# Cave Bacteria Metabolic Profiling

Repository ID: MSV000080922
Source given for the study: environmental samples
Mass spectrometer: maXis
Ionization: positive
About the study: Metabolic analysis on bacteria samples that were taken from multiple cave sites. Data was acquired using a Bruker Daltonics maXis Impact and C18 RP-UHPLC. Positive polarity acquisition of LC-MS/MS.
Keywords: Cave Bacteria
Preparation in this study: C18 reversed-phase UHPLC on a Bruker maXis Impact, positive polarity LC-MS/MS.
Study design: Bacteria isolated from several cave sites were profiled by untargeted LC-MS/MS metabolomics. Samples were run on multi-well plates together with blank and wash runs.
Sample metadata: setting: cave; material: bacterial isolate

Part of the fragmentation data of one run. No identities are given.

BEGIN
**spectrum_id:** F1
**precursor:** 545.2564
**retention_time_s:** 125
86.0974: 89;
129.1032: 58;
147.0739: 55;
175.0709: 61;
181.0596: 52;
185.0931: 96;
199.1067: 49;
203.0658: 96;
203.1043: 51;
213.0867: 188;
215.1407: 118;
227.1031: 86;
229.1156: 43;
230.1132: 999;
230.1540: 44;
231.1156: 190;
235.0911: 45;
254.1180: 49;
300.1516: 50;
331.1578: 53;
332.1444: 67;
344.1823: 103
END

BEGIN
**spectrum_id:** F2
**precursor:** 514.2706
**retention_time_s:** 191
116.0708: 295;
120.0809: 95;
127.0877: 67;
129.1046: 29;
155.0817: 337;
156.0850: 29;
159.0769: 181;
173.0922: 878;
174.0951: 73;
187.0722: 180;
213.1239: 85;
214.1265: 39;
217.1344: 330;
218.1368: 66;
229.1551: 920;
230.1581: 109;
245.1288: 150;
246.1328: 30;
270.1455: 999;
271.1479: 167;
286.1420: 43;
417.2138: 81
END

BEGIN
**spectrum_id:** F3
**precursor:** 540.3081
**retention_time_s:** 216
86.0964: 72;
120.0787: 57;
129.1028: 58;
141.1022: 74;
155.1189: 141;
167.1171: 92;
183.1139: 77;
183.1489: 221;
187.1082: 129;
195.1118: 75;
200.1391: 458;
201.1246: 76;
211.1445: 162;
215.1389: 999;
216.1411: 109;
229.1532: 63;
230.1158: 84;
294.1801: 67;
308.1963: 158;
391.2336: 64;
409.2448: 67;
537.3044: 74
END

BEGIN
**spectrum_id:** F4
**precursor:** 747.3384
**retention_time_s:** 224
110.0716: 57;
116.0717: 69;
129.1021: 186;
147.1127: 98;
156.0765: 50;
211.1425: 54;
217.1325: 47;
226.1566: 174;
230.1125: 85;
232.0631: 95;
244.1305: 103;
244.1664: 976;
245.1293: 48;
245.1672: 184;
312.1563: 49;
329.1155: 70;
341.1839: 65;
357.1119: 291;
358.1124: 92;
360.1913: 126;
428.2127: 80;
747.3375: 999
END

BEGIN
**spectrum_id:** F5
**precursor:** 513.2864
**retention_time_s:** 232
84.0462: 86;
120.0805: 341;
126.0548: 145;
167.1173: 122;
171.1490: 361;
181.0974: 82;
195.1129: 187;
199.1438: 127;
209.0913: 122;
217.1340: 332;
218.1359: 86;
227.1013: 101;
245.1148: 999;
246.1192: 144;
342.1803: 508;
343.1823: 92;
358.2097: 156;
427.2686: 260;
455.2641: 387;
456.2673: 131;
472.2907: 231;
486.2687: 151
END

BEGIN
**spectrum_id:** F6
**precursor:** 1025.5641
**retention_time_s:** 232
199.1439: 42;
245.1140: 75;
342.1800: 96;
355.1598: 50;
373.1713: 63;
455.2646: 126;
472.2910: 41;
486.2668: 32;
555.3268: 50;
583.3232: 301;
584.3273: 122;
653.4017: 94;
654.4031: 42;
682.3927: 51;
730.3726: 34;
781.4593: 438;
782.4616: 188;
783.4648: 63;
827.4289: 999;
828.4312: 446;
829.4354: 128;
1025.5646: 683
END

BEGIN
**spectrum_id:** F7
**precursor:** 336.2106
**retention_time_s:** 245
86.0966: 77;
98.0599: 226;
103.0546: 116;
120.0813: 999;
121.0844: 95;
126.0547: 170;
132.1027: 50;
135.1059: 41;
167.1176: 134;
169.1336: 77;
171.1496: 440;
172.1525: 42;
180.1010: 53;
182.1189: 97;
195.1123: 230;
197.1281: 89;
199.1442: 245;
217.1335: 315;
245.1274: 43;
279.1704: 82;
294.1813: 59;
296.1946: 40
END

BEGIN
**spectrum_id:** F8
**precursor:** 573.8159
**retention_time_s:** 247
120.0817: 147;
169.1341: 129;
171.1512: 999;
198.0893: 182;
199.1449: 529;
200.1449: 145;
217.1339: 285;
227.1042: 117;
229.1583: 246;
245.1239: 196;
317.1608: 124;
360.1899: 136;
376.6860: 180;
425.2125: 133;
425.7112: 189;
426.2216: 177;
426.7227: 261;
472.2883: 111;
474.7480: 512;
475.2458: 279;
475.7451: 176;
480.2565: 112
END

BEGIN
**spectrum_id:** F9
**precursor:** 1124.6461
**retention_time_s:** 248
314.1749: 127;
342.1845: 170;
344.1844: 192;
350.1724: 199;
455.2681: 275;
583.3301: 578;
584.3304: 290;
590.2836: 166;
653.4117: 148;
661.3212: 187;
662.3248: 230;
774.4071: 597;
775.4127: 211;
781.4646: 435;
782.4720: 194;
827.4344: 416;
828.4384: 204;
880.5323: 328;
926.5052: 999;
927.5107: 467;
928.5120: 204;
1124.6466: 826
END

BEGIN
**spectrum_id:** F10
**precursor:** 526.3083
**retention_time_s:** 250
144.0822: 195;
158.0856: 388;
159.0934: 247;
168.0832: 187;
171.0928: 999;
172.0961: 151;
181.0990: 374;
183.1497: 153;
199.0874: 228;
215.1420: 829;
216.1460: 183;
227.1578: 893;
228.1607: 193;
229.1554: 228;
255.1487: 173;
268.1489: 157;
284.1780: 316;
312.1737: 595;
395.2316: 684;
396.2409: 199;
413.2216: 461;
526.3022: 253
END

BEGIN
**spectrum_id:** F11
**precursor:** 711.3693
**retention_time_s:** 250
116.0730: 188;
120.0836: 421;
129.1035: 263;
147.0775: 285;
195.1147: 175;
215.1433: 168;
217.0828: 204;
226.1216: 256;
229.1570: 277;
278.1536: 260;
296.1604: 271;
313.1551: 173;
326.2124: 264;
327.2127: 184;
331.1629: 388;
360.1997: 190;
419.2376: 176;
428.2180: 999;
429.2196: 267;
600.3309: 196;
673.3434: 243;
698.3911: 169
END

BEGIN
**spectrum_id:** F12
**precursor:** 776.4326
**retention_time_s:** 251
120.0812: 117;
148.0638: 108;
197.1295: 233;
230.1169: 230;
245.1162: 999;
246.1189: 188;
296.1993: 182;
298.1795: 91;
331.1649: 172;
342.1851: 174;
355.1635: 95;
376.2280: 101;
395.2695: 98;
455.2712: 117;
456.2689: 127;
472.2965: 111;
473.2802: 185;
474.2865: 159;
583.3299: 328;
584.3321: 136;
608.3535: 102;
725.4249: 250
END

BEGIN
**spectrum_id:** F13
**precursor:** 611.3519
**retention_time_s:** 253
120.0813: 291;
129.1047: 142;
169.1371: 226;
170.1370: 137;
195.1129: 117;
197.1313: 572;
198.1342: 166;
217.1348: 118;
227.1111: 116;
230.1178: 139;
245.1154: 999;
246.1192: 122;
294.1845: 144;
296.2013: 299;
342.1841: 267;
355.1614: 132;
360.2285: 115;
393.2523: 159;
455.2697: 222;
456.2733: 114;
583.3312: 212;
584.3280: 127
END

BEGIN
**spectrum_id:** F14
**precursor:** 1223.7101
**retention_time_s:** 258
211.1070: 309;
229.1211: 282;
239.1052: 228;
299.1215: 242;
317.1329: 327;
359.1442: 184;
377.1559: 219;
455.2680: 185;
576.2039: 175;
583.3211: 605;
584.3301: 201;
636.2311: 188;
682.4065: 177;
752.4731: 228;
753.4791: 234;
846.3141: 305;
880.5320: 775;
881.5396: 298;
926.5003: 999;
927.5073: 481;
928.5319: 179;
1223.7068: 572
END

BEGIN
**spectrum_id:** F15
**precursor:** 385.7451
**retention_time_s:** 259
86.0974: 119;
98.0603: 101;
103.0547: 107;
120.0813: 638;
121.0838: 127;
126.0559: 137;
167.1189: 92;
169.1340: 193;
171.1496: 566;
195.1133: 189;
197.1290: 254;
199.1442: 999;
200.1490: 92;
217.1345: 162;
218.1378: 81;
245.1272: 85;
279.1692: 85;
280.2025: 102;
294.1823: 81;
296.1964: 94;
298.2121: 164;
376.2236: 77
END

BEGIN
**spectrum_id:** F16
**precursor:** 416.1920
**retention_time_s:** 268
86.0733: 171;
102.0368: 188;
114.0533: 190;
115.8991: 190;
116.0739: 273;
118.0727: 192;
131.0944: 173;
135.0670: 324;
155.1634: 171;
158.0629: 171;
158.0900: 241;
163.0582: 294;
183.1527: 235;
205.0723: 450;
212.1282: 375;
213.1047: 245;
231.1237: 999;
232.1251: 173;
244.1685: 192;
273.1332: 760;
289.1098: 177;
368.2101: 175
END

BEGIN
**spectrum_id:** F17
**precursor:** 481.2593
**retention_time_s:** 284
110.0740: 223;
124.0078: 107;
130.0549: 119;
132.0865: 117;
136.1147: 114;
138.1328: 123;
152.1060: 144;
156.0722: 120;
183.1248: 103;
183.1527: 117;
213.0556: 133;
236.0009: 107;
310.1756: 121;
339.2630: 119;
368.1877: 126;
370.0352: 104;
375.1969: 106;
385.8754: 103;
410.6663: 104;
421.2147: 106;
479.1991: 103;
481.2596: 999
END

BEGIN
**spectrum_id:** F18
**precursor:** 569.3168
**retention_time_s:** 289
84.0843: 120;
86.0995: 109;
110.0682: 119;
116.0942: 104;
178.0921: 104;
203.1036: 104;
216.0998: 126;
217.1313: 125;
230.1526: 122;
244.0983: 180;
289.7969: 105;
310.1267: 113;
324.9891: 109;
331.2180: 107;
357.1746: 201;
358.7819: 107;
368.0964: 144;
370.2007: 105;
381.1277: 187;
387.7525: 107;
567.3085: 216;
569.3129: 999
END

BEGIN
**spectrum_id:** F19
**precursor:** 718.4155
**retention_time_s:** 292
129.1019: 200;
136.0802: 157;
148.0398: 144;
160.1003: 150;
197.1332: 146;
203.1041: 240;
229.1540: 340;
254.1529: 204;
263.1374: 230;
283.1574: 144;
312.1573: 140;
320.1995: 176;
326.2066: 999;
365.2211: 468;
376.1619: 172;
393.2116: 172;
399.7993: 153;
443.0817: 146;
458.9625: 146;
490.2670: 153;
600.5333: 148;
630.5905: 144
END

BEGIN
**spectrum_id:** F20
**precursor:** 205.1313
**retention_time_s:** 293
97.9682: 167;
105.0693: 999;
106.0775: 149;
108.0485: 200;
109.0488: 142;
110.0725: 118;
110.9794: 114;
112.9925: 139;
118.0687: 116;
122.0765: 130;
124.0456: 137;
130.1428: 144;
139.0081: 132;
143.0613: 116;
146.0703: 165;
150.8976: 139;
151.0881: 177;
157.0788: 125;
166.0680: 132;
179.1283: 160;
181.9327: 132;
203.1380: 125
END

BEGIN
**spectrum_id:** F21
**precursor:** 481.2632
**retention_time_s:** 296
84.0843: 87;
129.1026: 153;
130.0815: 66;
146.0597: 133;
156.0848: 65;
161.0967: 92;
188.0693: 429;
189.0760: 76;
205.1030: 69;
229.1692: 65;
244.9336: 65;
254.0923: 76;
313.2078: 68;
353.2496: 68;
370.1777: 86;
370.7057: 73;
390.1909: 68;
407.2319: 68;
408.1820: 66;
440.6783: 69;
468.7440: 65;
481.2575: 999
END

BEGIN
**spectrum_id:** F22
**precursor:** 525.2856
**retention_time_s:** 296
59.9002: 77;
85.0495: 84;
96.0825: 81;
120.0790: 98;
122.0917: 72;
166.0609: 95;
171.0797: 76;
172.0943: 86;
197.1293: 95;
205.0745: 72;
209.1374: 68;
209.9740: 76;
212.1004: 103;
213.1703: 72;
262.0948: 73;
289.9457: 76;
332.1882: 80;
404.7263: 72;
466.2984: 76;
483.1630: 72;
523.2547: 79;
525.2883: 999
END

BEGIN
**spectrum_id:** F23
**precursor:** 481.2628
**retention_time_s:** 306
86.0626: 92;
110.0697: 65;
116.0728: 67;
128.1076: 70;
129.1042: 71;
146.0630: 66;
172.0971: 112;
173.1089: 71;
180.0846: 66;
187.0897: 80;
188.0688: 141;
199.1881: 67;
211.1471: 85;
237.0161: 72;
247.9419: 74;
264.7955: 77;
272.1234: 66;
352.1151: 73;
359.0758: 70;
373.1441: 66;
479.2214: 67;
481.2605: 999
END

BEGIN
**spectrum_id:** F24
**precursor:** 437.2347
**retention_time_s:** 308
129.1026: 303;
140.0582: 134;
147.1146: 197;
172.0977: 148;
175.0070: 142;
185.0702: 412;
195.0562: 178;
213.0672: 155;
232.0447: 125;
233.0693: 112;
238.0774: 114;
252.2830: 117;
255.0278: 114;
269.9044: 114;
280.1435: 531;
281.1453: 133;
283.1787: 122;
345.1629: 119;
345.1925: 119;
356.6649: 140;
400.2318: 114;
437.2331: 999
END

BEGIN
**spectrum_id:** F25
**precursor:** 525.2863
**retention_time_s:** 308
86.1013: 124;
101.0593: 182;
120.0795: 175;
129.0990: 111;
130.1064: 114;
143.0801: 109;
187.1112: 128;
191.1159: 99;
197.1021: 114;
207.1548: 99;
211.1298: 104;
243.1494: 102;
298.1636: 108;
334.0892: 136;
337.1007: 151;
349.0366: 99;
369.1532: 105;
412.3517: 102;
417.4737: 104;
499.8999: 108;
500.2733: 124;
525.2864: 999
END

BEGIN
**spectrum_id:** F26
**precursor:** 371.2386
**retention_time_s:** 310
81.0464: 116;
97.0651: 146;
116.0727: 114;
121.1053: 133;
136.9346: 121;
139.0431: 113;
143.8158: 118;
146.0701: 123;
147.1187: 116;
167.0863: 133;
183.0549: 121;
191.0912: 121;
203.0839: 116;
229.0736: 116;
268.0919: 118;
289.1103: 130;
292.1670: 119;
307.0327: 128;
326.9629: 123;
329.1953: 128;
369.2930: 151;
371.2406: 999
END

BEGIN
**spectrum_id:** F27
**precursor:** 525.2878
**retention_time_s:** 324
129.0994: 108;
141.0759: 118;
149.9858: 93;
153.0738: 104;
172.0954: 115;
183.0284: 92;
224.9661: 92;
247.1978: 88;
267.0519: 92;
283.1493: 92;
291.0813: 91;
295.0491: 92;
295.1201: 90;
308.1316: 123;
313.6835: 91;
354.1363: 119;
382.7280: 104;
383.1484: 96;
383.9812: 92;
393.7138: 96;
416.6994: 91;
525.2876: 999
END

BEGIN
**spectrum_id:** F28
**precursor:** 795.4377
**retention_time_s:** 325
86.0941: 206;
120.0817: 161;
121.0858: 152;
130.9014: 137;
183.1084: 135;
185.1385: 152;
186.1251: 999;
211.1464: 141;
212.8559: 141;
214.1198: 634;
215.1191: 209;
242.1477: 184;
254.1545: 156;
272.1617: 159;
316.1739: 180;
327.1992: 167;
400.2167: 145;
424.0311: 169;
472.2113: 156;
524.9308: 143;
553.7952: 143;
634.8855: 143
END

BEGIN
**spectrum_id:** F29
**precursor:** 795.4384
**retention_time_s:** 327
84.0479: 133;
101.0695: 243;
115.0492: 140;
120.0828: 135;
127.0872: 144;
131.1243: 216;
148.8655: 136;
169.0979: 260;
186.1244: 999;
198.0898: 159;
201.1241: 140;
214.1183: 770;
254.1465: 157;
285.1662: 175;
327.1954: 234;
329.1870: 227;
418.1528: 142;
655.8765: 140;
674.3880: 149;
675.3467: 140;
681.2866: 146;
786.4165: 138
END

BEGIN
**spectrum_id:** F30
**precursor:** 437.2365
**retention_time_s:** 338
99.0572: 87;
138.0675: 95;
152.1086: 104;
153.1015: 91;
155.1291: 87;
158.1026: 105;
163.0869: 99;
172.0927: 163;
186.1284: 92;
199.1095: 92;
202.9906: 93;
261.0563: 105;
267.1165: 101;
279.1161: 89;
281.0866: 88;
282.8513: 116;
291.0945: 88;
345.1338: 95;
351.1682: 89;
361.2071: 91;
361.2751: 95;
437.2370: 999
END

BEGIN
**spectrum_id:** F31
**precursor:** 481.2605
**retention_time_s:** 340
86.0644: 91;
87.0538: 96;
98.9758: 76;
136.0872: 72;
147.0759: 72;
174.0433: 74;
206.1261: 74;
217.1282: 102;
232.9418: 81;
236.1053: 83;
251.1223: 72;
273.1865: 99;
281.1466: 72;
285.1120: 82;
313.2065: 75;
315.1595: 96;
319.8455: 79;
351.1975: 74;
395.1853: 74;
399.1825: 75;
409.1569: 75;
481.2612: 999
END

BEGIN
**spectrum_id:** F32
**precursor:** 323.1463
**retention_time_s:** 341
120.0075: 78;
121.1010: 97;
143.0017: 74;
143.0730: 78;
152.0497: 85;
176.0685: 102;
181.1076: 74;
187.9879: 74;
194.0649: 96;
200.9987: 87;
215.1062: 85;
220.1499: 90;
227.9855: 79;
248.0137: 78;
251.1232: 358;
253.1458: 80;
282.1897: 90;
290.0281: 103;
295.0485: 79;
308.0291: 100;
321.1304: 77;
323.1444: 999
END

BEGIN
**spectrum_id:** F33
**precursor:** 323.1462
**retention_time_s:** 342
98.9860: 123;
133.1029: 104;
137.1022: 126;
150.0538: 104;
156.9915: 143;
163.0793: 101;
176.1056: 101;
186.1122: 137;
198.0898: 117;
212.8586: 109;
224.0613: 104;
246.1173: 115;
249.0825: 103;
251.1238: 387;
252.1301: 195;
257.1434: 114;
260.0173: 193;
262.0081: 101;
278.0236: 160;
301.1714: 104;
308.0303: 212;
323.1458: 999
END

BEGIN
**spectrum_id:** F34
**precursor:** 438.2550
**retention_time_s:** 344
110.0724: 341;
120.0868: 372;
149.0960: 351;
157.1062: 537;
189.1126: 361;
197.0644: 336;
210.8334: 341;
210.9575: 377;
212.1487: 377;
224.9867: 407;
231.0166: 367;
235.1307: 407;
239.0924: 512;
260.0716: 356;
291.0138: 346;
297.2392: 999;
298.2453: 372;
305.9961: 341;
313.1623: 382;
361.1732: 341;
375.8484: 351;
393.1968: 341
END

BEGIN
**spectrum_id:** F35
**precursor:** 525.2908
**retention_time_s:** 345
68.0920: 109;
110.0683: 106;
127.0322: 130;
141.0994: 142;
155.0821: 101;
187.0897: 119;
224.2241: 119;
225.0643: 133;
259.1364: 109;
285.1092: 104;
293.9367: 106;
297.1626: 112;
305.1239: 107;
314.1269: 104;
324.0618: 106;
349.9847: 111;
376.1683: 101;
401.1341: 112;
456.7461: 122;
462.1658: 109;
478.7733: 112;
525.2889: 999
END

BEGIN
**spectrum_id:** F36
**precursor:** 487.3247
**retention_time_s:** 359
85.1026: 121;
97.9916: 128;
105.0710: 113;
111.9825: 110;
126.0527: 108;
144.0805: 111;
172.0942: 165;
183.1060: 106;
183.1463: 106;
185.0559: 108;
187.0379: 115;
195.0130: 115;
211.0121: 116;
267.1264: 115;
282.1528: 108;
302.7878: 128;
309.2011: 115;
321.3797: 120;
388.1007: 108;
440.1108: 108;
467.1485: 118;
487.3213: 999
END

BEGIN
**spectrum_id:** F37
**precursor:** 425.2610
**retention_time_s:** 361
84.0825: 118;
125.0148: 120;
128.0305: 150;
130.0475: 125;
151.1054: 118;
153.8985: 113;
184.0298: 169;
197.1331: 123;
199.0410: 140;
204.8924: 113;
206.1348: 118;
227.0605: 234;
229.0838: 116;
275.1187: 212;
275.6960: 138;
289.0697: 128;
315.0856: 114;
338.2328: 126;
344.1077: 116;
361.1842: 116;
407.2494: 166;
425.2581: 999
END

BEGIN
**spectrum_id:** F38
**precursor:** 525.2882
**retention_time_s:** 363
86.0976: 91;
95.8936: 94;
116.0642: 95;
147.0786: 94;
168.0951: 91;
197.1341: 92;
209.0878: 98;
212.9571: 92;
219.9376: 101;
229.1168: 92;
267.1359: 124;
273.9660: 101;
289.1340: 96;
314.1725: 95;
324.1117: 107;
334.2094: 92;
374.1275: 102;
426.0631: 92;
443.2484: 99;
466.2341: 127;
506.0389: 95;
525.2864: 999
END

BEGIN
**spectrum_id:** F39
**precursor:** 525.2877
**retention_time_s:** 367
84.0479: 113;
134.0585: 75;
150.0586: 76;
172.0978: 97;
173.1320: 75;
197.1313: 89;
249.1232: 87;
257.1082: 82;
271.0913: 81;
277.1435: 78;
297.1356: 103;
322.0358: 86;
363.1438: 77;
369.1955: 87;
398.1866: 80;
421.8270: 78;
429.1770: 91;
447.1715: 149;
447.2414: 80;
453.2159: 78;
496.8649: 78;
525.2868: 999
END

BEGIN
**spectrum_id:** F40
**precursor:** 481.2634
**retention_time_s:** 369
116.0728: 70;
126.9673: 74;
129.1055: 65;
145.0845: 63;
172.1183: 68;
191.0337: 71;
196.0946: 79;
198.9553: 67;
199.0675: 70;
205.0889: 71;
209.1253: 76;
211.1486: 67;
219.9230: 73;
252.1192: 63;
254.1073: 63;
312.1746: 66;
314.7966: 65;
342.6862: 65;
377.1636: 69;
435.2209: 64;
479.2495: 107;
481.2623: 999
END

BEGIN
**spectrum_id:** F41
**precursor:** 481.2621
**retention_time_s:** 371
112.0499: 64;
129.1009: 66;
133.1028: 62;
157.1036: 60;
158.0918: 63;
167.9786: 83;
168.9854: 61;
172.0945: 150;
177.1172: 77;
207.0377: 95;
235.1681: 60;
245.0208: 66;
250.1848: 59;
250.9337: 62;
278.9467: 63;
306.0272: 61;
307.9881: 65;
313.1375: 65;
317.1639: 62;
326.1619: 60;
423.1884: 121;
481.2611: 999
END

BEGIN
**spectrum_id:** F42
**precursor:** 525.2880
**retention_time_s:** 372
72.0417: 72;
84.0442: 104;
84.0829: 87;
102.0570: 83;
120.0533: 79;
120.0794: 74;
143.1182: 86;
163.0310: 88;
232.0994: 72;
235.0675: 75;
242.2098: 112;
260.0842: 72;
316.1911: 83;
333.2434: 77;
357.0783: 83;
379.0729: 90;
380.1069: 76;
406.0672: 75;
420.8600: 79;
436.1957: 97;
437.4130: 75;
525.2859: 999
END

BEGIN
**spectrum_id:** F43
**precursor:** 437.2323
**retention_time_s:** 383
106.0534: 89;
128.0337: 90;
130.0928: 92;
145.0647: 101;
167.0580: 117;
169.0256: 130;
207.1149: 122;
227.0647: 93;
231.0290: 86;
237.2240: 100;
249.0435: 101;
280.1434: 230;
285.0485: 96;
334.2340: 90;
335.2374: 115;
352.2444: 939;
353.2495: 258;
375.2314: 99;
393.2666: 106;
409.2613: 128;
421.2654: 528;
437.2348: 999
END

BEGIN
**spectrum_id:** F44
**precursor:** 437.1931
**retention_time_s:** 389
113.0580: 144;
137.0557: 149;
158.0818: 211;
163.0716: 138;
166.0551: 142;
172.1005: 155;
174.9915: 144;
179.0112: 142;
187.1060: 167;
248.1109: 142;
249.1013: 135;
262.1207: 147;
279.1826: 142;
289.0800: 151;
349.1893: 149;
352.2476: 167;
371.2458: 140;
386.2042: 153;
394.2119: 209;
422.2765: 162;
435.2275: 175;
437.1939: 999
END

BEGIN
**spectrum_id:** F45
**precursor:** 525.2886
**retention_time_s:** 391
56.9468: 61;
66.9518: 65;
79.0422: 65;
84.9598: 69;
87.0428: 68;
129.1029: 60;
158.0798: 69;
159.9870: 64;
172.1023: 69;
199.0915: 62;
212.0836: 64;
219.1307: 80;
287.1467: 60;
292.1944: 75;
347.1271: 58;
399.0679: 73;
419.2116: 68;
447.7295: 66;
458.8215: 63;
490.1619: 86;
523.2623: 101;
525.2874: 999
END

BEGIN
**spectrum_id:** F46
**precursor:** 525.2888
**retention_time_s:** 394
91.0549: 51;
111.1177: 59;
157.0663: 63;
174.9994: 56;
193.0886: 51;
198.1654: 54;
211.1337: 82;
223.1123: 51;
238.2602: 53;
253.1871: 59;
255.1234: 51;
288.8301: 53;
301.1819: 52;
317.2094: 51;
318.1809: 53;
339.1334: 51;
351.6837: 57;
405.2107: 56;
426.2276: 54;
450.1134: 90;
457.3283: 52;
525.2862: 999
END

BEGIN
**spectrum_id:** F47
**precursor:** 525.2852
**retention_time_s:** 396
87.0558: 72;
139.0456: 74;
158.0755: 68;
173.1034: 67;
184.0703: 138;
210.9576: 78;
235.1500: 67;
243.2196: 68;
254.1021: 79;
256.2391: 77;
259.1287: 67;
266.1332: 72;
287.1873: 66;
303.2000: 68;
313.0499: 64;
317.2137: 65;
319.0148: 72;
395.0162: 91;
405.9434: 69;
425.1778: 68;
488.2584: 67;
525.2885: 999
END

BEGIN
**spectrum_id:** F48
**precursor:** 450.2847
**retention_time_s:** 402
113.0579: 66;
128.0304: 317;
169.0034: 70;
169.0278: 74;
181.0252: 113;
187.0385: 113;
195.0046: 83;
213.0176: 184;
214.0221: 74;
217.0486: 73;
227.0621: 150;
231.0273: 207;
249.0365: 118;
260.1065: 81;
280.2632: 67;
326.2787: 70;
366.2601: 999;
391.2857: 170;
421.2304: 73;
435.2212: 120;
435.2816: 303;
436.2792: 70
END

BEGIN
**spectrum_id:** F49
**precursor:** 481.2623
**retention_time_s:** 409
96.9516: 59;
98.0764: 66;
139.0386: 66;
158.9678: 63;
169.0217: 57;
172.0955: 64;
185.0534: 57;
185.9956: 60;
190.9183: 61;
212.0929: 118;
254.0977: 114;
263.1978: 57;
287.0895: 57;
290.1491: 55;
299.9757: 58;
322.1752: 57;
325.1992: 66;
343.1463: 55;
363.1176: 65;
366.1542: 56;
423.2820: 70;
481.2608: 999
END

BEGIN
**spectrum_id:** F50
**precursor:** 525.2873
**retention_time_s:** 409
117.0644: 83;
130.0884: 101;
134.8815: 84;
158.0819: 141;
172.1006: 157;
174.0278: 79;
183.0795: 91;
186.1095: 84;
199.1152: 84;
228.1493: 78;
249.1067: 130;
252.9089: 83;
253.1270: 92;
262.1723: 86;
298.9704: 78;
324.0189: 86;
342.1491: 79;
386.0168: 82;
423.6911: 92;
443.3533: 84;
498.2886: 91;
525.2867: 999
END

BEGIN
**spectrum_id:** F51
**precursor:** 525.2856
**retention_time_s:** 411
87.0458: 71;
104.1158: 69;
172.0946: 67;
195.0995: 63;
215.1387: 62;
239.1388: 72;
254.1023: 148;
258.8999: 63;
268.1217: 61;
293.1409: 67;
307.2286: 64;
319.0612: 72;
323.2147: 62;
336.2590: 66;
344.1638: 64;
362.1527: 60;
364.1490: 61;
365.7021: 72;
367.8073: 65;
438.2332: 62;
479.8358: 71;
525.2888: 999
END

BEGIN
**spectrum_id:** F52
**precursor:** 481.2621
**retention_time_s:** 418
83.0468: 76;
98.9247: 112;
126.9740: 77;
129.1040: 85;
130.0894: 89;
155.1119: 135;
157.1037: 77;
162.9956: 77;
186.1115: 80;
214.0785: 87;
236.8907: 80;
240.0616: 82;
254.0387: 78;
254.1023: 119;
329.0982: 83;
332.2646: 77;
336.2878: 77;
345.1487: 100;
352.2756: 81;
461.3756: 77;
479.2435: 178;
481.2597: 999
END

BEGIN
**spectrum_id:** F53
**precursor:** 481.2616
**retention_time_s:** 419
79.9958: 66;
123.1186: 84;
129.1040: 82;
158.0868: 65;
162.0629: 72;
172.1005: 140;
186.1097: 142;
196.1000: 72;
209.0878: 76;
211.1134: 77;
214.9663: 70;
225.0224: 67;
254.1004: 65;
263.2386: 65;
278.1505: 73;
282.1697: 78;
283.0285: 69;
293.0273: 71;
321.1412: 77;
322.1715: 67;
358.9137: 66;
481.2604: 999
END

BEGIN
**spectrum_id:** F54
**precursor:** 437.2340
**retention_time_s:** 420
113.0728: 90;
158.0803: 70;
164.9248: 70;
172.0927: 90;
174.0566: 74;
198.0114: 71;
198.0338: 73;
199.0281: 78;
210.0173: 70;
246.8694: 80;
248.8943: 71;
252.1348: 71;
286.2816: 81;
295.1989: 83;
313.1587: 71;
317.0648: 76;
323.1856: 72;
328.0962: 72;
366.2647: 95;
391.2480: 78;
431.1002: 78;
437.2364: 999
END

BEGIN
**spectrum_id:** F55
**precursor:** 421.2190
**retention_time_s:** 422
107.0815: 41;
111.1155: 44;
125.0593: 43;
140.9930: 43;
141.0544: 42;
158.1092: 46;
179.1165: 41;
186.1147: 43;
190.0951: 46;
199.1683: 46;
207.0405: 43;
234.1206: 74;
303.1902: 49;
313.0178: 49;
313.2359: 42;
315.1103: 45;
325.0033: 46;
331.2241: 43;
363.1644: 57;
377.7271: 43;
419.1844: 79;
421.2179: 999
END

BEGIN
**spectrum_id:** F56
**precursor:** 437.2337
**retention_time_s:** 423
81.0696: 97;
131.0172: 89;
139.0548: 100;
140.9883: 100;
161.0951: 91;
161.9717: 93;
183.1060: 96;
191.1489: 113;
201.0861: 99;
205.0873: 303;
213.0673: 90;
232.0872: 118;
254.0955: 139;
264.1617: 90;
301.0816: 93;
320.7707: 100;
329.2060: 94;
351.0823: 91;
375.2317: 96;
412.0574: 102;
435.2252: 202;
437.2343: 999
END

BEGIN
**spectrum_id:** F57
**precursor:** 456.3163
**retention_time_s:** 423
87.0446: 674;
126.0773: 536;
144.0996: 552;
149.0959: 552;
158.0792: 658;
158.1117: 617;
172.0969: 707;
177.1701: 544;
192.1919: 536;
205.0905: 495;
233.1871: 520;
271.9921: 577;
273.1670: 503;
292.1330: 520;
320.6888: 569;
331.2171: 999;
382.2257: 593;
383.2563: 503;
393.1492: 520;
411.2951: 536;
414.1866: 520;
418.1566: 577
END

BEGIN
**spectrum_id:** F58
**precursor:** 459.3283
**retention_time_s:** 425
131.0878: 116;
158.0168: 118;
158.0848: 97;
165.0895: 97;
177.0564: 100;
205.0774: 108;
209.9510: 118;
211.0815: 94;
218.0990: 132;
220.1305: 124;
222.0889: 108;
249.1075: 116;
264.1488: 97;
267.2041: 94;
271.1830: 105;
311.2058: 111;
331.2322: 103;
343.1129: 102;
347.1394: 132;
389.1433: 126;
400.2472: 140;
459.3270: 999
END

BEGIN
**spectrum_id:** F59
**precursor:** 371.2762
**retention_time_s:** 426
95.0875: 79;
98.9741: 88;
103.0394: 105;
109.1006: 101;
137.0929: 80;
141.0002: 91;
165.1265: 82;
203.0160: 89;
209.0045: 82;
211.0931: 84;
231.0951: 101;
234.0781: 80;
238.9233: 98;
268.0822: 106;
276.0196: 89;
297.1282: 85;
304.0622: 93;
308.6967: 91;
313.0074: 83;
313.1657: 82;
369.3018: 115;
371.2752: 999
END

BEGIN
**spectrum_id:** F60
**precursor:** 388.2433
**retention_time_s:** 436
93.8742: 82;
107.0487: 82;
120.0037: 318;
120.9720: 79;
128.0537: 77;
130.0839: 104;
132.0113: 83;
132.0818: 389;
142.0710: 95;
142.0917: 100;
159.0922: 611;
160.0751: 583;
161.0806: 132;
162.0165: 154;
170.0631: 107;
183.0874: 84;
196.1029: 85;
196.1364: 87;
202.0862: 999;
203.0908: 227;
227.1926: 76;
388.2415: 669
END
